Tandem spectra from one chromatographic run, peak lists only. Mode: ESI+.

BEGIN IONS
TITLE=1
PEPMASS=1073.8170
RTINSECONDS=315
723.542 100
1073.831 44
724.554 21
664.477 18
540.495 3
1056.683 2
1012.455 2
665.459 2
540.464 2
500.473 2
724.525 1
END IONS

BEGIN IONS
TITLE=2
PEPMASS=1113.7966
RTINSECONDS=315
723.542 100
1113.800 70
724.536 38
664.469 16
725.563 11
540.481 9
1083.291 6
665.482 6
725.537 5
802.516 4
1078.671 4
702.557 4
1082.784 4
1078.704 4
664.447 3
822.503 3
723.341 3
1096.643 3
803.490 2
739.505 2
707.579 2
702.600 2
701.550 2
1096.668 2
1096.729 2
801.533 2
726.567 2
665.465 2
END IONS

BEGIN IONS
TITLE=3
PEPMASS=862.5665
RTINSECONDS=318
804.555 100
844.612 23
184.073 11
520.502 11
519.499 8
518.492 4
802.511 3
262.255 3
263.256 2
537.503 2
264.263 2
500.488 1
803.496 1
682.549 1
502.485 1
END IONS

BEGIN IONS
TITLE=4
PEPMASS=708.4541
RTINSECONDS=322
88.112 100
621.340 49
506.493 46
679.001 37
488.484 33
649.506 27
184.070 24
668.417 22
691.498 20
593.516 19
621.379 16
507.503 15
567.429 13
691.351 13
259.206 12
705.520 12
648.473 11
679.532 7
638.444 7
280.259 6
525.501 6
690.544 6
430.237 6
429.267 6
648.514 6
506.439 5
455.781 5
END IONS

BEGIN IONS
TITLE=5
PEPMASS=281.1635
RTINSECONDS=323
151.028 100
150.025 71
149.023 56
281.165 24
207.092 16
206.088 9
123.033 5
205.086 4
121.029 4
122.032 4
93.031 3
239.142 2
94.036 1
222.118 1
END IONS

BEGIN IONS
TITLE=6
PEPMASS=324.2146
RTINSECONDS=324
324.212 100
149.023 80
279.164 51
279.151 40
289.162 26
181.068 23
167.077 15
145.103 14
205.077 14
123.078 11
307.260 10
159.096 10
223.109 9
205.092 8
83.085 7
307.229 7
115.070 6
69.071 5
97.063 4
154.051 2
END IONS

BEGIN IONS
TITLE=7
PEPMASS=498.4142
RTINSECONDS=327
463.378 100
165.089 85
498.413 55
211.095 37
193.083 26
137.096 6
481.381 4
463.449 4
481.421 2
109.100 2
449.397 2
183.095 2
481.466 2
149.094 2
438.325 2
147.081 1
121.105 1
465.349 1
END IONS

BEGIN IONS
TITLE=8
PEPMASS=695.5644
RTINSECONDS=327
695.557 100
580.536 31
636.494 17
512.502 6
488.485 2
678.427 2
512.483 1
639.311 1
622.417 1
417.217 1
678.470 1
635.426 1
579.497 1
184.079 1
END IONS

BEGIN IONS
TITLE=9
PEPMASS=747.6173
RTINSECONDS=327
689.560 100
184.072 73
301.140 71
469.363 50
729.588 6
743.562 5
742.547 4
125.000 2
729.614 2
575.528 2
569.473 1
682.474 1
741.547 1
END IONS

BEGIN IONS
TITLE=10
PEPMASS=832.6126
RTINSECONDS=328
774.558 100
184.073 37
731.553 24
773.503 24
687.467 13
814.620 11
649.523 10
752.535 8
730.534 7
649.502 6
752.513 6
731.509 6
647.453 5
687.501 4
750.552 4
773.451 4
607.395 3
606.446 3
774.451 3
753.548 3
749.559 3
732.528 3
219.173 2
777.512 2
730.498 2
674.438 2
647.435 2
604.283 2
240.101 1
504.297 1
391.280 1
END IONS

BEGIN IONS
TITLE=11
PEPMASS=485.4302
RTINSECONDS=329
485.435 100
59.063 27
467.341 10
468.358 6
450.444 4
467.356 3
END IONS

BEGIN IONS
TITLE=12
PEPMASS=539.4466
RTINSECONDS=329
539.448 100
522.409 17
59.062 14
252.129 10
88.111 8
261.110 7
481.268 5
191.110 5
495.305 5
208.129 5
522.469 3
206.115 2
189.090 2
149.099 2
163.110 2
252.107 2
522.385 2
522.442 1
105.030 1
END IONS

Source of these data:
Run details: run type: pooled QC; method: QTOF positive mode
Project: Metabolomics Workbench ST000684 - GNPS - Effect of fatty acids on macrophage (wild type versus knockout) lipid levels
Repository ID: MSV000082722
